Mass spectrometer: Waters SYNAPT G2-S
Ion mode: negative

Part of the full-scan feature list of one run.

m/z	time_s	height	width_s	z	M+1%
158.924	49	1.9e5	10	-	-
183.037	49	9.6e4	10	-	-
243.017	51	4.8e5	17	-	-
182.996	51	4.5e5	12	-	-
608.728	51	4.2e5	19	-	-
145.014	51	4.1e5	12	-	-
152.990	51	3.7e5	12	-	-
181.018	51	3.6e5	16	-	-
115.004	51	3.2e5	12	-	-
504.750	51	2.5e5	19	-	-
254.033	51	1.9e5	17	-	-
211.032	51	1.9e5	17	-	-
194.945	51	1.8e5	19	-	-
160.061	51	1.7e5	12	-	-
235.035	51	1.3e5	12	-	-
373.032	53	3.8e5	10	-	-
690.204	53	3.3e5	12	-	-
168.981	53	3.2e5	16	-	-
192.985	53	1.7e5	15	-	-
308.006	53	1.3e5	12	-	-
184.986	53	1.0e5	17	-	-
248.968	53	8.1e4	10	-	-
176.986	55	3.2e5	8	-	-
467.086	55	1.9e5	10	-	-
231.097	55	1.3e5	10	-	-
387.016	57	3.9e5	12	-	-
313.944	57	2.2e5	6	-	-
210.043	57	2.0e5	14	-	-
364.898	57	1.6e5	13	-	-
578.899	57	1.4e5	10	-	-
159.030	59	3.8e5	15	-	-
277.038	59	3.5e5	15	-	-
285.060	59	2.9e5	15	-	-
484.851	59	2.2e5	17	-	-
292.958	59	2.0e5	19	-	-
229.033	59	1.9e5	17	-	-
326.941	59	1.6e5	16	-	-
588.820	59	1.0e5	15	-	-
317.047	59	9.8e4	19	-	-
115.040	59	8.7e4	17	-	-
